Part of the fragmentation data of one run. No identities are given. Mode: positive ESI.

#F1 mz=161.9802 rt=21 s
55.0550 [12]
60.0815 [51]
61.0849 [21]
72.0450 [16]
84.0450 [23]
84.0813 [12]
86.0970 [18]
87.1004 [13]
97.0287 [15]
98.0606 [14]
101.0601 [26]
102.0554 [13]
102.0634 [44]
103.0394 [18]
103.0642 [13]
116.0531 [84]
116.0706 [23]
120.0115 [28]
120.9530 [11]
134.0357 [25]
138.9640 [79]
144.0658 [18]
144.1285 [14]
156.9747 [1000]
161.9797 [28]

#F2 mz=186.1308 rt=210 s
61.0112 [371]
62.9904 [72]
75.0268 [224]
77.0059 [112]
79.0216 [456]
81.0006 [44]
84.9601 [38]
87.9947 [30]
93.0371 [498]
95.0163 [228]
96.9953 [47]
107.0525 [104]
127.0934 [76]
145.1043 [183]
163.1148 [1000]
186.1301 [40]

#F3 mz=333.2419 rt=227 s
55.8918 [57]
63.0130 [56]
67.0550 [61]
79.0550 [80]
83.0860 [72]
86.0975 [69]
93.0705 [70]
105.0706 [81]
107.0862 [110]
119.0860 [88]
127.9483 [60]
135.0817 [70]
145.1008 [107]
147.1174 [68]
149.1333 [169]
159.1173 [128]
171.1180 [83]
175.1475 [74]
212.8298 [65]
213.1275 [68]
216.0112 [76]
219.1394 [79]
255.2120 [95]
279.2116 [95]
297.2224 [141]
315.2338 [135]
333.2412 [1000]

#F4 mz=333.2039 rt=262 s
81.0704 [97]
231.1366 [74]
287.1997 [70]
309.7363 [106]
315.1957 [119]
333.2038 [1000]

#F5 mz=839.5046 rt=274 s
62.0703 [26]
63.9276 [20]
169.9523 [25]
407.1669 [39]
409.1808 [169]
411.1981 [1000]
427.1947 [30]
429.2087 [773]
443.1870 [37]
447.2192 [59]
563.7994 [33]
589.8824 [25]

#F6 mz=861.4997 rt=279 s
66.9471 [34]
80.9484 [156]
413.2651 [170]
435.2480 [1000]
471.2232 [365]
471.3055 [154]
472.2301 [49]
543.2843 [44]

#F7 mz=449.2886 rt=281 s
71.9068 [50]
95.0860 [99]
95.9022 [59]
121.1014 [65]
135.1169 [84]
147.1172 [67]
157.1013 [78]
215.1792 [65]
271.2056 [77]
358.9236 [61]
406.2089 [82]
413.3058 [123]
449.2879 [1000]

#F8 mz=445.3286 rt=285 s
81.0702 [113]
159.1174 [59]
445.3306 [1000]

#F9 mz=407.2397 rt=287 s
50.9120 [49]
50.9965 [48]
55.0552 [46]
67.0549 [48]
81.0703 [76]
93.0703 [89]
95.0859 [84]
107.0859 [86]
121.1012 [68]
137.0593 [73]
145.1009 [61]
147.1167 [66]
159.1180 [62]
261.1167 [59]
309.7583 [81]
325.2498 [81]
353.2473 [161]
371.2574 [181]
389.2682 [87]
407.2379 [1000]

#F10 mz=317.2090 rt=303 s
57.0708 [68]
66.8805 [53]
67.0548 [108]
69.0704 [118]
71.0860 [169]
76.9671 [51]
79.0550 [56]
81.0341 [190]
81.0704 [134]
83.0859 [73]
86.0969 [178]
95.0500 [73]
95.0861 [183]
97.0653 [85]
99.0807 [95]
105.0701 [91]
109.1013 [121]
112.0760 [62]
119.0855 [58]
121.1023 [60]
131.0854 [104]
133.1010 [130]
135.0442 [103]
136.0475 [73]
143.1071 [56]
145.1010 [99]
157.1014 [64]
203.1438 [82]
299.1996 [175]
299.2344 [59]
317.2080 [1000]

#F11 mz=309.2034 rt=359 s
81.0703 [92]
95.0860 [95]
97.1020 [86]
107.0856 [71]
109.1012 [83]
121.1018 [56]
149.1319 [82]
174.9896 [100]
189.0062 [90]
215.1807 [56]
230.8706 [56]
277.2168 [77]
309.2034 [1000]

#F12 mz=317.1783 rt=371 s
62.9434 [44]
81.0703 [59]
93.0700 [60]
95.0037 [48]
117.9597 [71]
126.8953 [46]
251.0382 [62]
317.1786 [1000]

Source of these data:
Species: Homo sapiens
Instrument: Q Exactive
Run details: material: feces; treatment: anti-inflammatory diet; time: visit T2; extract: methanol-water (1:1); method: C18 reverse phase, ESI positive, Q Exactive; clinical group: rheumatoid arthritis
Data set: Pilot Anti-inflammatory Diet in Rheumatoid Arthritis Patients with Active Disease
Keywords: rheumatoid arthritis, diet
Accession: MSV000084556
